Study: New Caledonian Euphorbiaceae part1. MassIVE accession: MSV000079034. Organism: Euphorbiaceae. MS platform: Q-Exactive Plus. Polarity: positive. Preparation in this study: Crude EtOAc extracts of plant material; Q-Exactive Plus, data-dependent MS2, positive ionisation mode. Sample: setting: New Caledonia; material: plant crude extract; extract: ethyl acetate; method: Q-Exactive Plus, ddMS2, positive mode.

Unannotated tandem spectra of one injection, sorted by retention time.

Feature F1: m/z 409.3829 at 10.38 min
strong (>30%): 95.086 137.132 81.070 109.101 123.117
medium (5-30%): 135.117 121.101 149.132 107.086 163.148

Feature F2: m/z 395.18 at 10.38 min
strong (>30%): 98.097 311.117
medium (5-30%): 182.154 312.119
weak (<5%): 57.071 96.081 99.100 81.070 95.086 145.101

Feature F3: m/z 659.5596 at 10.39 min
strong (>30%): 81.070 534.391 383.246 494.865 375.198 522.212 638.109 70.103 93.070 95.086

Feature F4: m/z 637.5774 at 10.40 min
strong (>30%): 81.070 95.086 83.086 69.070 97.102 109.101 57.071 121.101 67.055 123.117

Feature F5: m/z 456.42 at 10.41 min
strong (>30%): 456.420
medium (5-30%): 81.070 60.045
weak (<5%): 95.086 93.070 70.066 107.086 71.086 147.117 149.133

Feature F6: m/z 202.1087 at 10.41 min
strong (>30%): 161.082
medium (5-30%): 120.056 202.109 179.093 134.071 79.029
weak (<5%): 93.045 162.089 121.064 95.061

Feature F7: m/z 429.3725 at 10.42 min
strong (>30%): 165.091
medium (5-30%): 311.293 57.071 71.086 191.106 164.084 177.091 163.111 205.122 85.101

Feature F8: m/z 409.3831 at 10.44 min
strong (>30%): 95.086 137.132 81.070 109.101 123.117
medium (5-30%): 149.132 135.117 107.086 121.101 163.148

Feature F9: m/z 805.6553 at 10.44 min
strong (>30%): 805.654
medium (5-30%): 107.086 397.674 95.086 81.070 516.668 258.189 78.920 385.110
weak (<5%): 153.861

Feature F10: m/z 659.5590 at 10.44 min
strong (>30%): 64.030 659.560
medium (5-30%): 64.026 280.252 74.096 250.966 107.079 183.178 81.071

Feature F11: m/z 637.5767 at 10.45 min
strong (>30%): 95.086 81.070 83.086 69.070 97.101 67.055 109.101 135.117 121.101 57.070

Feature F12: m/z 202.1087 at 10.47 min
strong (>30%): 161.082
medium (5-30%): 120.056 202.108 179.093 63.994 79.030 162.087
weak (<5%): 93.045 121.064 134.071

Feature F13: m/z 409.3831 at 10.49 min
strong (>30%): 95.086 137.132 81.070 109.101 123.117 135.117
medium (5-30%): 121.101 107.086 149.133 161.133

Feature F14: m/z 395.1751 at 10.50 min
strong (>30%): 98.097 311.117
medium (5-30%): 182.154 312.119
weak (<5%): 99.100 96.081 95.086 159.117 81.070 395.173

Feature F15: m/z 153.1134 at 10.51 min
strong (>30%): 153.113 112.087 136.087 111.092 95.061
medium (5-30%): 70.066 110.072 111.080 109.076 71.061

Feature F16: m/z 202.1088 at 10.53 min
strong (>30%): 161.082
medium (5-30%): 120.056 202.109 79.029 179.092
weak (<5%): 93.045 121.064 134.071 145.101 162.087

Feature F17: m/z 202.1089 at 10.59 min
strong (>30%): 161.082
medium (5-30%): 120.056 202.109 179.093 162.087
weak (<5%): 79.030 121.064 93.045 134.071 95.061

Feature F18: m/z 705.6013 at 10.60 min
strong (>30%): 705.601
weak (<5%): 495.270 228.788 385.922 135.117 94.073 292.328 243.293 373.369 209.242

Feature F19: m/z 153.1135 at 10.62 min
strong (>30%): 153.113 112.087 136.087 111.092 95.061
medium (5-30%): 70.066 110.071 109.076 68.050 85.076

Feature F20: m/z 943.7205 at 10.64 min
strong (>30%): 943.720
medium (5-30%): 81.070 95.086
weak (<5%): 423.456 105.070 619.910 356.417 74.097 308.021 93.070

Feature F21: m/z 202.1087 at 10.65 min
strong (>30%): 161.082
medium (5-30%): 63.995 120.056 202.109 162.087 179.092 79.030
weak (<5%): 134.071 93.045 175.098

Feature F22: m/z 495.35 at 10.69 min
strong (>30%): 336.802 318.792 63.943
medium (5-30%): 308.808 325.810 285.816 381.800 309.815 291.806 226.894

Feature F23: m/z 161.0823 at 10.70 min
strong (>30%): 161.082 120.056 121.064
medium (5-30%): 93.045 79.030 134.071 68.050 80.037 105.070 133.064

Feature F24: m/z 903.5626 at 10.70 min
strong (>30%): 460.225 492.252 519.238 505.219
medium (5-30%): 461.231 520.245 459.218 635.286 533.255 593.273

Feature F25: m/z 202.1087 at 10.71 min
strong (>30%): 161.082
medium (5-30%): 120.056 202.108 179.093 79.030 93.045 162.086
weak (<5%): 68.050 121.064 134.071

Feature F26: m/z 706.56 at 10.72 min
strong (>30%): 229.981 95.086 392.000 407.964 94.030 51.985 53.929

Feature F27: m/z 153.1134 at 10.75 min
strong (>30%): 153.113 112.087 136.087 111.092
medium (5-30%): 95.061 70.066 110.072 109.076 85.077 111.080

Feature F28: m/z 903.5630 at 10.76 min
strong (>30%): 460.226 492.252 519.239 461.231
medium (5-30%): 520.245 505.221 635.287 459.218 547.271 533.255

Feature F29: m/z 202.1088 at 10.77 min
strong (>30%): 161.082
medium (5-30%): 120.056 202.109 162.087 179.093 79.030 93.045
weak (<5%): 121.064 134.071 114.957

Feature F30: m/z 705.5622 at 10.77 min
strong (>30%): 309.202 495.263 365.230 448.179 558.075 83.086 352.290 69.071 345.799 173.209

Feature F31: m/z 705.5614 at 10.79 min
strong (>30%): 63.991 63.994
medium (5-30%): 69.070 665.856 131.842

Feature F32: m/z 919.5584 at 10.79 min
strong (>30%): 531.239 559.234 591.260 503.245
medium (5-30%): 515.243 532.241 485.236 504.250 476.263 659.286

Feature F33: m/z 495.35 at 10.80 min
strong (>30%): 336.803 318.792
medium (5-30%): 308.807 63.952 325.811 285.815 381.801 337.805 63.948 426.797

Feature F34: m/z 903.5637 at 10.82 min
strong (>30%): 460.225 492.252 519.237
medium (5-30%): 520.245 461.231 635.287 505.222 459.218 547.270 533.255

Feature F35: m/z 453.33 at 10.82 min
strong (>30%): 318.792 336.803 308.807 187.036 325.810 226.893
medium (5-30%): 326.818 285.815 291.805 208.883

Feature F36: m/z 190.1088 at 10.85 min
strong (>30%): 148.087 149.082 107.061 190.108 80.050 150.090
medium (5-30%): 66.034 173.082 122.071 67.030

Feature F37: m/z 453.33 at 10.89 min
strong (>30%): 318.792 336.803 308.808 187.037
medium (5-30%): 325.809 285.815 326.819 226.894 208.883 453.332

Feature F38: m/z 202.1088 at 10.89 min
strong (>30%): 161.082
medium (5-30%): 202.108 120.056 93.045 179.092
weak (<5%): 134.071 121.064 119.061 79.029 145.101

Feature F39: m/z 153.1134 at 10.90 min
strong (>30%): 153.113 112.087 136.087 95.061
medium (5-30%): 111.092 70.066 110.072 111.080 109.076 59.061

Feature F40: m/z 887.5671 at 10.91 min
strong (>30%): 593.274 533.254 827.547 887.562 575.265 459.217 473.235
medium (5-30%): 828.546 592.268 515.246

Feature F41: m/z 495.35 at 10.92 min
strong (>30%): 336.803 318.792
medium (5-30%): 325.810 308.806 381.800 285.815 226.893 317.209 319.794 309.814

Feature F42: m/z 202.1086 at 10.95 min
strong (>30%): 161.082
medium (5-30%): 120.056 202.109 162.087 93.045 179.093
weak (<5%): 134.071 79.030 121.064 119.060

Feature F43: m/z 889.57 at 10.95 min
strong (>30%): 828.549 829.552 889.571 594.279 534.259 474.235
medium (5-30%): 460.223 593.276 576.269 810.542

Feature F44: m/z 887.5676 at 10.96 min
strong (>30%): 827.547 887.567 593.276 533.255 575.266 459.217 828.550 473.234
medium (5-30%): 515.244 809.536

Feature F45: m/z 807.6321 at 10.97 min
strong (>30%): 807.633
medium (5-30%): 411.271 467.297 628.971 501.852
weak (<5%): 160.972 259.998 95.086 308.668 78.901

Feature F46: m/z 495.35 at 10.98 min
strong (>30%): 336.803 318.792
medium (5-30%): 325.811 308.808 337.806 285.816 226.894 317.208 363.789 291.805

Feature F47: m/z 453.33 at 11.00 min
strong (>30%): 318.792 336.802 308.808 187.036 226.894
medium (5-30%): 285.815 325.810 208.882 326.817 381.800
